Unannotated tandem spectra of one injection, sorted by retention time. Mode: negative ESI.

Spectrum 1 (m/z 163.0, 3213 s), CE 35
95.1, 3 / 98.0, 2 / 119.0, 8 / 125.0, 15 / 126.1, 6 / 126.9, 29 / 162.9, 100

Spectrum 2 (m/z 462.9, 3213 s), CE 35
207.0, 2 / 218.9, 3 / 221.0, 6 / 267.2, 6 / 287.0, 4 / 343.2, 3 / 394.6, 5 / 403.9, 16 / 404.8, 100 / 405.9, 16 / 415.9, 4 / 417.0, 17 / 418.0, 3 / 445.1, 2 / 447.2, 4

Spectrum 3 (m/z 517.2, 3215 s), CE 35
150.9, 3 / 174.9, 3 / 271.1, 100 / 272.2, 11 / 295.0, 36 / 296.0, 6 / 313.1, 6 / 325.1, 3 / 396.9, 4 / 470.3, 4

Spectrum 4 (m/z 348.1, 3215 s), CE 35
207.0, 100 / 208.0, 11 / 209.1, 3 / 290.8, 26 / 291.9, 3 / 292.8, 5 / 304.0, 97 / 305.0, 22 / 305.9, 3

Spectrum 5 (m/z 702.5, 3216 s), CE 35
255.1, 28 / 256.1, 4 / 267.2, 100 / 268.1, 12 / 452.2, 9 / 460.9, 6 / 523.0, 4 / 561.8, 4 / 591.9, 7 / 599.5, 18 / 600.4, 6 / 604.2, 3 / 632.8, 4 / 633.8, 5 / 638.6, 4 / 642.7, 15 / 644.8, 7 / 654.0, 4 / 654.7, 6 / 655.4, 9 / 657.4, 9 / 659.1, 12 / 661.1, 4 / 678.7, 11 / 679.7, 4 / 681.3, 8 / 683.6, 4 / 684.9, 9

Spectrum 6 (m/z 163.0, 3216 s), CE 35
118.9, 10 / 120.3, 2 / 125.0, 11 / 126.9, 11 / 128.3, 3 / 135.0, 2 / 143.2, 2 / 162.8, 100

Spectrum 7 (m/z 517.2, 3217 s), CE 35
150.9, 3 / 175.1, 4 / 271.0, 100 / 272.0, 12 / 295.0, 36 / 296.2, 6 / 313.1, 5 / 325.1, 6 / 396.9, 4 / 499.1, 3

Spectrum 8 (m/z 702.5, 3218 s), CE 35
255.3, 28 / 267.3, 100 / 268.3, 12 / 291.2, 3 / 438.7, 2 / 452.1, 12 / 460.9, 10 / 464.1, 5 / 525.0, 7 / 590.1, 6 / 595.6, 3 / 599.4, 18 / 632.4, 7 / 633.7, 3 / 634.7, 5 / 641.0, 2 / 642.7, 14 / 644.7, 9 / 655.1, 7 / 655.9, 10 / 657.0, 20 / 658.0, 5 / 659.1, 8 / 671.3, 4 / 679.0, 4 / 680.5, 3 / 684.5, 6 / 698.2, 3

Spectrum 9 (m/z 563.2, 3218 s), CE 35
341.0, 2 / 372.5, 2 / 395.1, 3 / 421.3, 2 / 426.6, 2 / 477.9, 5 / 493.5, 2 / 495.7, 3 / 502.3, 2 / 503.7, 6 / 504.4, 100 / 515.7, 11 / 516.9, 15

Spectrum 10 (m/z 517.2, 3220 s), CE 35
151.0, 3 / 175.0, 3 / 271.0, 100 / 272.0, 8 / 295.0, 37 / 296.1, 7 / 313.1, 8 / 325.0, 6 / 396.9, 5 / 499.0, 2

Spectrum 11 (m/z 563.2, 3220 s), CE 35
495.2, 2 / 502.3, 2 / 504.2, 100 / 515.2, 3 / 515.9, 9 / 516.9, 11

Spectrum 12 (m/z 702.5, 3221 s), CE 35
255.3, 38 / 256.1, 9 / 267.2, 100 / 268.3, 17 / 452.0, 10 / 460.8, 11 / 479.0, 3 / 589.9, 4 / 599.4, 43 / 632.8, 5 / 633.5, 9 / 634.7, 6 / 642.8, 12 / 644.7, 4 / 651.3, 4 / 654.6, 12 / 655.2, 3 / 656.7, 5 / 657.7, 19 / 658.6, 4 / 659.3, 9 / 671.4, 7 / 678.3, 4 / 679.3, 15 / 682.1, 7 / 684.5, 7 / 686.7, 4 / 687.4, 3

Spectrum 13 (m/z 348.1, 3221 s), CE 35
207.0, 100 / 208.0, 13 / 290.8, 26 / 291.8, 4 / 292.9, 3 / 304.0, 100 / 305.0, 20 / 306.1, 2

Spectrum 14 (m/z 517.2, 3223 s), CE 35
151.0, 3 / 175.0, 4 / 271.0, 100 / 272.1, 9 / 295.0, 36 / 296.1, 7 / 313.1, 8 / 325.1, 4 / 397.1, 6 / 499.1, 2

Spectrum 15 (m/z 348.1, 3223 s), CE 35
207.0, 92 / 208.0, 13 / 209.1, 2 / 290.9, 24 / 292.9, 5 / 304.0, 100 / 305.0, 16

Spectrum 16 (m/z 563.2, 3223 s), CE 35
494.1, 4 / 495.8, 3 / 502.1, 12 / 504.2, 100 / 515.7, 11 / 516.9, 8

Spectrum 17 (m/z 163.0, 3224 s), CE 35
119.1, 2 / 122.0, 4 / 125.0, 19 / 126.9, 19 / 128.9, 3 / 130.0, 2 / 132.8, 3 / 144.1, 2 / 162.9, 100

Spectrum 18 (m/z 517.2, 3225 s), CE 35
150.9, 3 / 175.0, 4 / 271.0, 100 / 272.0, 8 / 295.0, 40 / 296.1, 5 / 313.1, 6 / 325.0, 5 / 397.0, 6 / 499.1, 3

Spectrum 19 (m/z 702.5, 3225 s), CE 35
255.2, 36 / 267.2, 100 / 268.2, 21 / 272.3, 3 / 413.4, 3 / 452.3, 16 / 453.2, 3 / 460.8, 15 / 480.8, 5 / 524.8, 5 / 570.2, 4 / 578.6, 4 / 599.3, 24 / 616.0, 4 / 623.2, 3 / 633.9, 4 / 641.3, 3 / 642.2, 4 / 643.0, 3 / 643.7, 4 / 644.8, 7 / 654.8, 14 / 655.7, 7 / 656.9, 19 / 657.9, 7 / 659.2, 11 / 678.5, 3 / 684.3, 3

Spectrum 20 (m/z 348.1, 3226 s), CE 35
207.0, 100 / 208.0, 13 / 290.8, 26 / 291.9, 3 / 292.9, 6 / 304.0, 96 / 305.0, 20 / 306.1, 2

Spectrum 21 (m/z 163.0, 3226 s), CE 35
117.1, 2 / 118.9, 14 / 124.9, 17 / 126.9, 28 / 128.2, 1 / 132.1, 2 / 136.0, 2 / 162.9, 100

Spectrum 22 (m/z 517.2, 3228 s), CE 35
151.0, 2 / 175.0, 5 / 271.0, 100 / 272.1, 11 / 295.0, 35 / 296.0, 5 / 313.0, 4 / 325.2, 4 / 397.1, 5 / 449.1, 2 / 458.8, 3 / 469.1, 2 / 470.0, 3

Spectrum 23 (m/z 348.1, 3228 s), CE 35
206.9, 100 / 208.0, 13 / 290.9, 28 / 304.0, 100 / 305.0, 19

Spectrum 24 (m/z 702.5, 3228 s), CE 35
255.2, 23 / 267.3, 100 / 268.1, 18 / 452.2, 13 / 453.5, 4 / 541.2, 7 / 545.0, 3 / 599.2, 27 / 599.8, 2 / 622.7, 3 / 625.2, 4 / 627.8, 3 / 634.3, 8 / 640.0, 5 / 642.7, 8 / 643.7, 3 / 644.7, 5 / 655.2, 10 / 656.2, 6 / 659.0, 6 / 661.1, 2 / 671.4, 4 / 678.8, 5 / 679.6, 4 / 682.1, 3 / 683.1, 9 / 683.9, 7 / 685.0, 3

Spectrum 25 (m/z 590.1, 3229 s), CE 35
207.1, 52 / 207.8, 12 / 304.1, 100 / 305.1, 19 / 326.8, 8 / 365.9, 8 / 367.4, 8 / 370.3, 12 / 448.8, 98 / 450.0, 8 / 465.2, 10 / 506.6, 8 / 507.9, 9 / 518.5, 10 / 519.9, 9 / 520.8, 23 / 522.7, 99 / 531.9, 77 / 533.0, 20 / 541.9, 46 / 543.2, 37 / 543.8, 19 / 544.8, 21 / 547.0, 23 / 558.1, 8 / 559.5, 8 / 568.0, 12 / 570.6, 10

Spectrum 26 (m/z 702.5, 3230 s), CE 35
255.3, 44 / 256.0, 7 / 267.2, 100 / 268.2, 16 / 451.8, 4 / 452.5, 10 / 460.9, 8 / 541.0, 5 / 581.1, 6 / 591.8, 5 / 599.4, 36 / 604.9, 6 / 617.7, 6 / 622.3, 6 / 633.8, 7 / 634.8, 6 / 642.1, 5 / 642.7, 13 / 644.7, 5 / 655.0, 14 / 656.1, 6 / 658.1, 9 / 659.1, 5 / 669.8, 5 / 671.2, 9 / 683.3, 12 / 684.0, 9 / 685.0, 5

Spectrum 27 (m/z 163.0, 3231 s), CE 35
94.9, 2 / 118.9, 4 / 119.9, 4 / 124.9, 13 / 126.0, 2 / 127.0, 15 / 131.0, 1 / 135.2, 3 / 145.8, 3 / 162.8, 100

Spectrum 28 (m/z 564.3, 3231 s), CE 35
320.8, 2 / 504.2, 100 / 505.2, 23 / 516.9, 3

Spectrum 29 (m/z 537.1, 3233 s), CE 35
175.0, 3 / 271.0, 100 / 272.1, 10 / 295.0, 36 / 296.0, 8 / 313.1, 6 / 325.1, 7 / 417.1, 5 / 467.9, 3 / 493.9, 2

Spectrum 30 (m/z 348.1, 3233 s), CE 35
206.9, 98 / 207.9, 14 / 290.9, 24 / 292.9, 2 / 304.0, 100 / 305.0, 17

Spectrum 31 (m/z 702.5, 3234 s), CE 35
255.1, 27 / 256.1, 7 / 267.2, 100 / 268.2, 8 / 395.3, 2 / 452.2, 15 / 460.6, 7 / 479.2, 2 / 490.9, 3 / 522.2, 2 / 524.7, 3 / 560.4, 3 / 599.3, 19 / 630.4, 2 / 634.8, 4 / 642.7, 6 / 644.7, 9 / 645.9, 2 / 654.8, 11 / 655.8, 2 / 656.9, 7 / 659.1, 3 / 668.1, 3 / 671.4, 4 / 682.2, 3 / 684.0, 3 / 685.2, 3 / 686.4, 4

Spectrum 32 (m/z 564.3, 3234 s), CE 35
504.2, 100 / 505.2, 20 / 517.3, 4 / 519.1, 3

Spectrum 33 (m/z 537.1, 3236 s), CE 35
175.0, 4 / 271.0, 100 / 272.0, 10 / 295.0, 37 / 296.0, 6 / 313.1, 6 / 325.1, 3 / 416.9, 5 / 519.0, 2

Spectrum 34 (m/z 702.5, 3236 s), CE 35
255.2, 22 / 256.4, 3 / 267.1, 100 / 268.1, 13 / 452.3, 16 / 460.8, 13 / 497.8, 3 / 541.0, 4 / 564.6, 3 / 581.0, 5 / 599.2, 16 / 613.2, 2 / 632.8, 3 / 634.0, 7 / 634.7, 4 / 635.5, 2 / 642.7, 4 / 644.5, 7 / 645.9, 4 / 655.1, 7 / 656.0, 3 / 656.9, 6 / 665.9, 3 / 671.2, 4 / 680.2, 3 / 682.4, 4 / 683.4, 5 / 685.3, 3

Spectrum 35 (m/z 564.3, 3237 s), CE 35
494.7, 4 / 504.2, 100 / 505.2, 26 / 518.1, 5 / 518.9, 2

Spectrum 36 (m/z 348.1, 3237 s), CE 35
207.0, 100 / 208.0, 11 / 290.8, 26 / 291.8, 2 / 304.0, 97 / 305.0, 20

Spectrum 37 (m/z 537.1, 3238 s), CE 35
175.0, 4 / 271.0, 100 / 272.1, 8 / 295.1, 35 / 296.1, 4 / 313.0, 7 / 325.1, 3 / 416.9, 4 / 519.0, 2

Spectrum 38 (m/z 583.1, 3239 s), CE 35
221.0, 4 / 221.9, 5 / 271.1, 6 / 339.0, 5 / 339.7, 5 / 367.5, 7 / 397.1, 8 / 405.1, 5 / 438.9, 6 / 454.2, 5 / 475.3, 8 / 510.2, 9 / 513.3, 4 / 514.8, 18 / 515.9, 11 / 522.1, 7 / 524.9, 11 / 535.8, 17 / 537.0, 100 / 538.1, 20 / 539.4, 10 / 550.8, 9 / 552.1, 4 / 560.3, 4 / 564.4, 8 / 565.4, 5 / 566.3, 7 / 575.1, 8

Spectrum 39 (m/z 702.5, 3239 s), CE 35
255.2, 24 / 256.2, 3 / 267.2, 100 / 268.3, 12 / 353.4, 3 / 391.3, 4 / 452.2, 20 / 460.9, 7 / 484.1, 3 / 598.8, 7 / 599.5, 22 / 600.3, 4 / 613.0, 3 / 628.5, 3 / 632.6, 12 / 634.7, 10 / 642.7, 15 / 644.9, 3 / 654.8, 7 / 656.0, 10 / 656.9, 20 / 657.8, 4 / 659.1, 4 / 671.5, 5 / 678.4, 11 / 682.3, 5 / 684.0, 3 / 686.8, 4

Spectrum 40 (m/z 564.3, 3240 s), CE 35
504.2, 100 / 505.2, 18

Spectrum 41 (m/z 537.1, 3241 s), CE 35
175.0, 5 / 271.0, 100 / 272.1, 9 / 295.0, 39 / 296.1, 6 / 313.1, 6 / 325.0, 5 / 417.0, 5 / 467.9, 2 / 519.1, 3

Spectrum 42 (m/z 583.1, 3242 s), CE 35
340.6, 8 / 361.9, 6 / 409.6, 12 / 421.1, 9 / 442.1, 16 / 443.5, 8 / 445.2, 9 / 446.8, 8 / 461.4, 12 / 479.7, 9 / 486.8, 6 / 499.0, 9 / 504.3, 6 / 513.7, 26 / 514.7, 16 / 515.4, 7 / 522.6, 8 / 524.7, 6 / 534.3, 8 / 535.1, 12 / 536.2, 42 / 537.0, 100 / 537.7, 8 / 538.9, 29 / 556.5, 10 / 561.8, 7 / 565.3, 9 / 581.3, 10

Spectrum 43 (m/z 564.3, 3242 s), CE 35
321.1, 2 / 504.2, 100 / 505.2, 24 / 516.8, 2 / 517.8, 2 / 519.2, 2

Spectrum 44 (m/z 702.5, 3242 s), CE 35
255.2, 34 / 256.2, 4 / 267.1, 100 / 268.1, 17 / 304.0, 3 / 446.1, 3 / 452.2, 10 / 460.9, 10 / 464.4, 3 / 540.8, 4 / 541.5, 3 / 599.3, 22 / 600.9, 4 / 605.4, 2 / 626.2, 2 / 633.5, 4 / 634.7, 2 / 638.2, 3 / 642.5, 11 / 644.8, 5 / 654.7, 6 / 655.7, 3 / 656.8, 5 / 657.5, 5 / 662.0, 5 / 671.2, 4 / 678.7, 4 / 679.4, 3

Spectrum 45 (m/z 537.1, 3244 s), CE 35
175.1, 4 / 271.1, 100 / 272.1, 14 / 295.1, 34 / 296.2, 5 / 313.0, 7 / 325.1, 4 / 416.9, 6 / 519.1, 2

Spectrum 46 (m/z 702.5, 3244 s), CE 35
255.3, 22 / 267.3, 100 / 268.4, 10 / 347.2, 3 / 452.2, 13 / 453.1, 8 / 460.9, 5 / 465.1, 3 / 541.1, 10 / 589.9, 5 / 599.4, 33 / 600.4, 5 / 617.1, 3 / 632.8, 6 / 633.9, 4 / 640.8, 5 / 642.7, 16 / 643.7, 4 / 645.0, 11 / 654.8, 8 / 656.9, 6 / 657.7, 8 / 671.4, 4 / 676.0, 3 / 678.2, 5 / 679.1, 5 / 679.9, 9 / 683.2, 4

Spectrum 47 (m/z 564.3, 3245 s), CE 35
504.2, 100 / 505.3, 26 / 516.8, 4

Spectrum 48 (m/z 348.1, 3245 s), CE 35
206.9, 100 / 207.9, 14 / 290.9, 29 / 291.9, 3 / 293.0, 4 / 304.0, 96 / 305.0, 21 / 306.0, 2

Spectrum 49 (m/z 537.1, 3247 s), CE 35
175.2, 5 / 271.0, 100 / 272.0, 15 / 295.0, 30 / 296.0, 7 / 313.0, 6 / 325.1, 4 / 400.2, 2 / 417.0, 5 / 491.8, 2 / 518.8, 2

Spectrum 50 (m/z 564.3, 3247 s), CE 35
320.9, 2 / 469.0, 2 / 496.7, 3 / 504.1, 100 / 505.2, 22 / 516.9, 3

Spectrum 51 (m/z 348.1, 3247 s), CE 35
207.0, 100 / 208.0, 13 / 290.9, 26 / 304.0, 93 / 305.0, 20

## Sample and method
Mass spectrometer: Thermo Scientific LTQ FT
Repository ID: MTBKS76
